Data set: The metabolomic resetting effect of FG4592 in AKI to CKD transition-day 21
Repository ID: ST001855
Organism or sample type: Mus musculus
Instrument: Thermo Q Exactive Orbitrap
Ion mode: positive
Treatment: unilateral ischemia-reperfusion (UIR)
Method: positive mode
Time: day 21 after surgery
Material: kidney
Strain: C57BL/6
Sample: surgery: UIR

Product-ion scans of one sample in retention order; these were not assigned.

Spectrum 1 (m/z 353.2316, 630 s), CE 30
Mz = [353.2307,299.1986,119.0857,107.0853,75.0969,74.0969,55.0548]
rel_int = [68,88,84,56,44,100,40]

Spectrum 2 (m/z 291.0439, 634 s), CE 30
Mz = [291.0437,273.1870,250.1431,200.2004,116.0706,107.0857,85.0722,61.9662]
rel_int = [100,8,8,11,13,7,5,4]

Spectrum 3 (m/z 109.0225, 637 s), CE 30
Mz = [96.0096,94.0123,87.0044,86.0068,82.0656,77.9991,67.0549]
rel_int = [25,4,100,11,2,4,3]

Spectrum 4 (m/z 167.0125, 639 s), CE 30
Mz = [149.0233,143.9966,143.9761,142.9669,131.0488,127.0493,127.0389,126.0549,125.9643,125.0708,124.0506,121.0842,121.0654,120.9808,120.0809,107.0856,102.9705,84.9601]
rel_int = [23,4,3,8,4,4,4,3,4,3,3,16,2,5,100,3,8,29]

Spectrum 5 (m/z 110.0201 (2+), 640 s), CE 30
Mz = [154.9899,131.9742,113.9638,98.5123,97.0098,96.0096,94.0122,88.0046,87.5061,87.0044,86.5057,86.0067,77.9991,69.0705,55.0550]
rel_int = [2,20,23,17,5,35,4,3,6,100,2,3,4,8,3]

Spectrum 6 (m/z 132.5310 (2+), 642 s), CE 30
Mz = [115.9642,112.0179,111.0205,109.5153,108.5176,106.0150,100.5102,99.5125,98.0075,97.0098,89.0022,88.0219,88.0046,87.1001,86.0968,69.0705]
rel_int = [2,2,2,4,4,2,9,10,14,18,8,3,10,7,100,4]

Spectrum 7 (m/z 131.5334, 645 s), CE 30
Mz = [115.9642,113.9638,111.0203,106.0150,98.0075,97.0098,96.0096,89.0022,88.0046,87.0044,86.0968,85.0481,84.0449,69.0704]
rel_int = [3,4,4,4,8,31,6,5,20,24,100,7,3,4]

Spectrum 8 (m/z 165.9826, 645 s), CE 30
Mz = [149.0233,142.9669,131.0490,121.0841,121.0649,120.0808,102.9704,84.9601]
rel_int = [5,9,4,2,2,100,2,7]

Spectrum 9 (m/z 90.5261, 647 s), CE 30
Mz = [73.0847,72.0814,72.0451,70.0657]
rel_int = [5,100,2,5]

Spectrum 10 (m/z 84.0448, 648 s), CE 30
Mz = [84.0448,57.0342,56.0502]
rel_int = [100,1,18]

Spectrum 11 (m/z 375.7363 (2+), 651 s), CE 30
Mz = [526.1893,370.2026,361.1653,345.1676,248.8668,177.1128,145.0681,133.0858,124.0809,119.0524,116.0741,115.1244,102.0678,93.0371,89.0601,80.0549,73.6215,73.0290]
rel_int = [6,7,25,6,8,12,7,47,9,8,9,6,21,23,100,41,6,32]

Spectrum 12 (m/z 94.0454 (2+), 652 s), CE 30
Mz = [105.0449,100.0246,94.0455,91.5427,91.0546,82.5376,81.0338,80.5356,80.0349,72.0283,71.5301,71.0297,68.5270,67.0549,59.5218,54.0347,53.9982,53.0394]
rel_int = [11,5,5,8,37,31,5,10,54,8,13,100,9,9,11,10,5,14]

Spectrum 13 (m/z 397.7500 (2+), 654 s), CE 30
Mz = [484.8032,311.0316,189.8459,177.1129,160.6863,145.0680,144.6422,135.6418,133.0859,124.0811,119.0526,116.0747,102.0681,93.0377,89.0602,87.0448,80.0552,73.0293]
rel_int = [4,4,4,8,4,7,4,5,41,19,5,7,21,5,100,7,30,18]

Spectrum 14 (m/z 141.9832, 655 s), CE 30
Mz = [125.0234,120.0238,102.0916,101.0792,100.0760,88.0236,79.0184]
rel_int = [5,4,4,9,100,6,5]

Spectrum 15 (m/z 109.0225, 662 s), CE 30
Mz = [96.0096,95.0120,94.0122,87.0044,86.0068,77.9991,67.0549]
rel_int = [26,3,5,100,10,4,2]

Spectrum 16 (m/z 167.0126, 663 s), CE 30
Mz = [149.0233,143.9964,143.9757,142.9668,140.0706,131.0493,127.0496,127.0396,126.0550,125.9642,125.0712,124.0509,121.0842,121.0653,120.9809,120.0809,102.9705,84.9602]
rel_int = [18,4,4,7,3,3,3,3,3,3,2,2,15,3,4,100,6,24]

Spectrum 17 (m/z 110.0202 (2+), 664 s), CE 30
Mz = [154.9903,131.9743,113.9639,98.5124,97.0098,96.5110,96.0097,94.0123,88.0045,87.5062,87.0045,86.5058,86.0068,77.9992,72.9376,69.0705,68.0501,55.0550]
rel_int = [2,20,25,19,8,2,38,3,3,6,100,3,3,3,2,9,2,2]

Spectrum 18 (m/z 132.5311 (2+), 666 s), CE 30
Mz = [135.9701,117.9597,115.9642,112.0181,111.0204,109.5154,108.5177,106.0151,100.5102,99.5125,98.0076,97.0099,89.0023,88.0220,88.0046,87.1001,86.0969,69.0706]
rel_int = [2,2,3,3,3,6,6,2,12,13,17,22,11,3,14,6,100,4]

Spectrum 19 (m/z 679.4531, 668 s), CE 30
Mz = [179.1262,178.1226]
rel_int = [5,100]

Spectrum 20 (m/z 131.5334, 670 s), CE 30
Mz = [115.9642,113.9639,111.0203,106.0150,98.0075,97.0098,96.0097,90.0553,89.0023,88.0046,87.0044,86.0969,86.0606,85.0482,84.0449,69.0705]
rel_int = [5,3,6,6,11,43,5,2,8,26,23,100,2,8,3,4]

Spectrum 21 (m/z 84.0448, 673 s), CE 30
Mz = [84.0448,57.0342,56.0502,55.0549]
rel_int = [100,1,18,1]

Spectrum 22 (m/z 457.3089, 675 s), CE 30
Mz = [119.0898,118.0864]
rel_int = [2,100]

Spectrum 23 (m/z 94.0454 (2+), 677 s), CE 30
Mz = [118.0352,105.0450,92.0579,91.5428,91.0547,83.0382,82.5375,80.5356,80.0349,78.0375,72.0285,71.5301,71.0297,68.5269,67.0550,59.5217,54.0347,53.0394]
rel_int = [5,10,6,7,34,5,32,7,58,7,6,14,100,8,9,7,9,16]

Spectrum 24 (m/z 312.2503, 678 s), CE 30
Mz = [312.2507,71.0861]
rel_int = [100,1]

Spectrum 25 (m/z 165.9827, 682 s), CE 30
Mz = [165.9826,149.0232,142.9669,131.0493,121.0842,120.0809,84.9602]
rel_int = [2,5,9,4,3,100,5]

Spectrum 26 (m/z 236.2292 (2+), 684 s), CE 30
Mz = [332.3364,331.3314,270.2787,222.1400,190.9885,189.1595,186.6869,186.1852,177.1801,177.0548,172.9774,131.0856,123.1170,107.0858,85.0653,81.0704,67.0548,57.0706]
rel_int = [11,58,12,3,9,9,24,100,5,7,20,53,10,3,18,6,8,27]

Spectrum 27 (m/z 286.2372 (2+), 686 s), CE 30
Mz = [511.4192,510.4147,389.3090,388.3055,286.2380,271.2834,270.2791,244.2643,183.0287,145.0496,128.1071,123.1169,102.0917,95.0861,88.0762,81.0704,62.0608,57.0707]
rel_int = [5,11,24,80,12,5,31,4,36,15,5,38,100,4,9,12,26,5]

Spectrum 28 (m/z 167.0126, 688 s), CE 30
Mz = [149.0597,149.0233,143.9746,142.9670,140.0711,131.0489,127.0495,127.0390,126.0548,125.9644,124.0508,121.0843,121.0653,120.9810,120.0810,107.0860,102.9706,84.9602]
rel_int = [2,15,3,8,3,3,4,4,3,3,3,14,2,3,100,2,5,17]

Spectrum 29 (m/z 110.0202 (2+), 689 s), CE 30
Mz = [131.9743,113.9638,106.0150,98.5124,97.0099,96.0097,94.0122,88.0045,87.5061,87.0045,86.5058,86.0070,82.0659,77.9992,72.9373,69.0705,68.0502,55.0550]
rel_int = [21,23,2,18,11,31,3,7,6,100,3,3,2,4,2,11,2,3]

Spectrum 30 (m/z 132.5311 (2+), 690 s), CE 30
Mz = [135.9699,115.9642,112.0180,111.0205,109.5154,108.5177,107.0128,106.0150,100.5102,99.5125,98.0076,97.0099,89.0023,88.0220,88.0046,87.1001,86.0969,69.0705]
rel_int = [3,5,4,5,7,9,4,4,18,19,25,34,17,3,23,7,100,4]

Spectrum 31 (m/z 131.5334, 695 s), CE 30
Mz = [116.9720,115.9642,113.9638,112.0180,111.0204,106.0150,98.0075,97.0098,96.0096,95.0125,89.0023,88.0046,87.0044,86.0968,85.0481,84.0448,78.9992,69.0705]
rel_int = [3,8,4,2,9,9,18,69,5,2,11,42,21,100,8,4,3,3]

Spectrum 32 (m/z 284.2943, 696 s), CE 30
Mz = [284.2946,284.2294]
rel_int = [100,1]

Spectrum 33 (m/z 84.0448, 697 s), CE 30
Mz = [84.0449,56.0503]
rel_int = [100,16]

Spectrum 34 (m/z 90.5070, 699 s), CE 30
Mz = [73.0847,72.0814,72.0448,70.0658]
rel_int = [6,100,3,6]

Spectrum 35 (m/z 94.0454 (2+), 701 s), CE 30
Mz = [105.0452,92.0579,91.5427,91.0546,82.5376,81.0338,80.5353,80.0349,78.0374,72.0284,71.5302,71.0297,68.5270,67.0549,59.5218,54.0347,53.9982,53.0394]
rel_int = [10,6,5,33,28,5,9,50,7,5,9,100,9,10,6,12,5,17]

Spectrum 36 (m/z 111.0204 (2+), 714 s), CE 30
Mz = [133.9745,131.9744,115.9641,113.9639,106.0150,98.5123,98.0076,97.5083,97.0099,96.0097,89.0025,88.5035,88.0046,87.5063,87.0045,69.0705,68.0501,55.0550]
rel_int = [7,19,13,27,16,13,10,7,58,33,7,20,29,10,100,51,7,12]

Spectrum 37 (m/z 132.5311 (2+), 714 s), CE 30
Mz = [135.9701,117.9597,115.9643,112.0180,111.0203,109.5154,108.5177,107.0127,106.0151,100.5102,99.5125,98.0075,97.5119,97.0099,89.0023,88.0046,87.1001,86.0969]
rel_int = [6,6,8,6,7,14,16,7,8,32,36,50,5,62,34,40,7,100]

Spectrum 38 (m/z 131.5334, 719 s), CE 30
Mz = [117.9596,116.9721,115.9642,113.9637,111.0203,107.0126,106.0150,104.0176,98.0075,97.0098,96.0097,89.0023,88.0046,87.0044,86.0969,85.0481,78.9992,69.0705]
rel_int = [4,4,12,4,9,4,17,3,26,100,7,14,52,16,82,7,4,3]

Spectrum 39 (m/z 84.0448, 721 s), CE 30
Mz = [84.0449,56.0503]
rel_int = [100,17]

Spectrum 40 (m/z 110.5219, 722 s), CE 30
Mz = [106.0151,105.0149,97.0098,96.0097,94.0121,88.0046,87.0045,77.9992,72.9377,69.0705,68.0502,55.0550]
rel_int = [7,2,48,33,3,24,100,3,2,28,4,7]

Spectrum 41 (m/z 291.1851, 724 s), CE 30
Mz = [291.1854,248.1297,228.2317]
rel_int = [100,1,1]

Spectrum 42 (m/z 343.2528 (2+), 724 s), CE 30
Mz = [388.3050,333.2304,302.1442,301.1413,297.8896,270.2785,262.2523,236.6949,236.1931,216.1229,184.0731,159.0656,145.0496,140.1432,123.1170,121.1010,81.0704,57.0706]
rel_int = [33,4,35,40,4,20,8,28,100,22,21,7,7,4,22,4,9,9]

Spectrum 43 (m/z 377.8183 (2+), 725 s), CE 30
Mz = [424.3064,406.2956,303.2007,302.1960,288.2910,284.1855,235.1812,234.6789,234.1774,234.1530,166.1595,123.1171,102.0916,84.0812,62.0609]
rel_int = [5,4,6,27,7,12,2,32,100,2,2,19,23,27,4]

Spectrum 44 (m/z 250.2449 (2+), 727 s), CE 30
Mz = [360.3667,359.3625,299.3117,298.3095,232.1011,232.0807,200.7025,200.2007,189.1595,158.0818,123.1172,92.6754,85.0652,81.0706,71.0863,67.0551,58.0660,57.0706]
rel_int = [12,55,4,16,5,5,30,100,11,3,6,3,19,9,8,9,3,33]

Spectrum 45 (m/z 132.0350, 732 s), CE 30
Mz = [118.9678,117.9598,116.9723,115.9643,112.0183,111.0204,107.0127,106.0150,100.0146,98.0076,97.0099,89.0024,88.0046,86.0969,85.0482,84.0448,78.9992,69.0706]
rel_int = [2,5,4,14,4,8,9,16,4,47,100,26,55,59,3,2,4,2]

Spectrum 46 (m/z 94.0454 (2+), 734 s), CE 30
Mz = [105.0451,92.0579,91.0546,83.0382,82.5376,80.5355,80.0349,78.0374,72.0285,71.5300,71.0297,68.5270,67.0549,62.0243,59.5219,54.0346,53.9982,53.0394]
rel_int = [16,3,42,4,31,10,68,4,8,12,100,13,17,3,6,25,10,19]

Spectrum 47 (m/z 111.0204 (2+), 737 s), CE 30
Mz = [133.9743,131.9743,115.9643,113.9638,108.5175,106.0151,99.5124,98.5122,98.0076,97.0098,96.0096,89.0020,88.5034,88.0046,87.5058,87.0045,69.0705,55.0550]
rel_int = [11,23,18,28,8,12,8,11,13,96,36,10,35,39,7,100,42,9]

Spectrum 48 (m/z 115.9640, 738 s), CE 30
Mz = [74.0606,72.0449,71.0690,70.0657]
rel_int = [5,5,2,100]

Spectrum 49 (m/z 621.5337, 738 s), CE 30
Mz = [621.5353,184.0734,69.0606,69.0562]
rel_int = [100,1,4,2]

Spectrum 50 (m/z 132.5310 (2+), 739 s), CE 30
Mz = [138.9799,135.9700,117.9597,115.9642,112.0180,111.0204,109.5154,108.5177,107.0127,106.0150,100.5102,99.5125,98.0075,97.5121,97.0099,89.0023,88.0046,86.0969]
rel_int = [7,8,8,12,9,10,25,28,13,17,43,54,75,7,100,38,53,81]

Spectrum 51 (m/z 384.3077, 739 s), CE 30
Mz = [384.4111,384.3903,384.3081,384.2283,384.2049]
rel_int = [1,1,100,1,1]

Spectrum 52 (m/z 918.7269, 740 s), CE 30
Mz = [715.6857,597.1152,542.8830,386.2962,184.0737,148.1736,142.9591,129.1025,86.0969]
rel_int = [36,27,26,28,35,27,26,33,100]

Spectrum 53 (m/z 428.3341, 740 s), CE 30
Mz = [428.4568,428.3346,428.2122]
rel_int = [1,100,1]

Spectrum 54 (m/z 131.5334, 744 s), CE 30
Mz = [117.9597,116.9721,115.9642,113.9639,112.0179,111.0204,107.0127,106.0150,100.0147,98.0075,97.0099,96.0098,89.0023,88.0046,87.0045,86.0969,85.0481,78.9993]
rel_int = [3,3,12,2,2,11,5,16,4,26,100,4,14,55,14,43,4,4]

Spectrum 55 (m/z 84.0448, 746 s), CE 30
Mz = [84.0448,57.0342,56.0502]
rel_int = [100,1,17]

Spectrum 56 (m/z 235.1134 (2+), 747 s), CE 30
Mz = [203.0930,194.1164,194.0813,177.0539,170.0837,148.0758,124.0397,120.0811,104.1071,95.0858,93.0703,92.6770,92.6710,85.1018,81.0705,69.0706,57.0707,55.0549]
rel_int = [26,27,90,39,41,29,100,33,37,42,42,55,56,32,35,81,70,29]

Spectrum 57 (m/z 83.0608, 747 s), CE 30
Mz = [83.0609,70.0656,59.0499,56.0502,55.0550]
rel_int = [28,5,7,100,6]

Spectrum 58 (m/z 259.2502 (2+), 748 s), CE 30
Mz = [257.2672,256.2632,214.0694,203.1067,201.2045,200.2006,185.1535,176.1283,160.0592,127.0505,123.1170,92.6733,85.1015,76.0762,72.0450,71.0862,58.0659,57.0706]
rel_int = [10,51,40,21,7,75,11,100,16,7,7,9,8,8,23,57,12,93]

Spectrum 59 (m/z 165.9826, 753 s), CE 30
Mz = [165.9827,149.0232,142.9668,131.0492,125.9643,121.0843,120.0809]
rel_int = [6,3,32,3,2,3,100]

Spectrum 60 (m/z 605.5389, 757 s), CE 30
Mz = [605.5403,184.0742,67.2833,67.2791]
rel_int = [100,1,4,2]

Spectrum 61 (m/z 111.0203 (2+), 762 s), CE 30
Mz = [133.9748,131.9745,116.9721,115.9643,113.9638,106.0148,99.5125,98.5124,98.0076,97.5082,97.0098,96.0096,88.5034,88.0046,87.5060,87.0045,69.0705,55.0551]
rel_int = [13,23,8,22,27,14,15,17,21,11,92,36,35,52,9,100,36,10]

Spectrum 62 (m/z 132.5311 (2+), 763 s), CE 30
Mz = [138.9799,135.9700,117.9596,115.9642,112.0180,111.0204,109.5154,108.5177,107.0127,106.0150,100.5102,99.5125,98.0075,97.5119,97.0099,89.0023,88.0046,86.0969]
rel_int = [7,9,9,13,9,9,26,29,13,18,46,53,80,7,100,43,51,55]

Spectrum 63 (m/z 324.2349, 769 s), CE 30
Mz = [324.2353,136.0837,135.0804]
rel_int = [3,6,100]

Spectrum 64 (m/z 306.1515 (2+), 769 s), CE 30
Mz = [171.3365,167.3368,121.1015,92.6756,72.0450,59.7643,51.5672]
rel_int = [62,54,64,100,73,51,51]

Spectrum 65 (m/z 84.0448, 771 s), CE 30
Mz = [84.0449,56.0503]
rel_int = [100,17]

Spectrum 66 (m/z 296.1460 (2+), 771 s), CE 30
Mz = [330.0411,277.2156,256.2633,256.0017,197.1076,135.0808,133.0648,123.1170,109.1016,99.0810,97.1016,95.0860,85.1017,83.0860,81.0704,71.0861,69.0706,57.0706]
rel_int = [18,17,100,20,14,16,8,10,15,9,9,17,11,12,15,30,5,26]

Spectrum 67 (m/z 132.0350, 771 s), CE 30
Mz = [117.9597,116.9720,115.9642,112.0180,111.0203,109.0196,107.0127,106.0150,104.0176,100.0146,98.0075,97.0098,89.0023,88.0046,86.0968,85.0482,79.9970,78.9992]
rel_int = [6,4,13,5,10,2,7,16,2,5,47,100,26,57,32,2,2,4]

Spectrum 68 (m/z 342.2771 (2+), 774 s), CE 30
Mz = [301.1406,297.2262,296.2245,263.2562,262.2526,242.1363,229.1300,228.1253,184.0733,109.1013,95.0859,86.0970,85.1016,83.0861,81.0704,71.0861,69.0705,57.0707]
rel_int = [30,13,28,9,54,15,20,46,100,4,9,10,14,10,7,24,8,20]

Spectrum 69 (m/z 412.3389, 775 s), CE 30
Mz = [412.4535,412.4302,412.3393,412.2479,412.2255]
rel_int = [1,1,100,1,1]

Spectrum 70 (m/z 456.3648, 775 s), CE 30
Mz = [456.3654,184.0732,50.7079,50.7052]
rel_int = [100,1,4,2]

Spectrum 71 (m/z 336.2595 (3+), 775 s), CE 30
Mz = [540.4254,345.2382,341.3238,340.3205,324.2164,312.2520,302.1958,283.2630,281.1534,202.1072,193.6400,193.1383,184.1331,164.6095,123.1169,102.0915,95.0858,81.0703]
rel_int = [13,15,15,73,12,13,22,42,8,50,9,62,9,12,93,100,13,37]

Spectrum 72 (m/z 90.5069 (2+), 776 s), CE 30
Mz = [73.0846,72.0813,72.0450,70.0657,55.0550]
rel_int = [7,100,3,8,3]

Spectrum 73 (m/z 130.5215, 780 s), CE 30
Mz = [116.9720,115.9642,113.9637,111.0203,106.0150,97.0098,96.0096,95.0123,88.0046,87.0044,85.0481,84.0812,84.0448,78.9992,77.9989]
rel_int = [3,10,7,10,14,86,11,2,47,37,6,5,100,3,2]

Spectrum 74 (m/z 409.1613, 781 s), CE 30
Mz = [409.1620,289.1046,184.0732]
rel_int = [100,1,1]
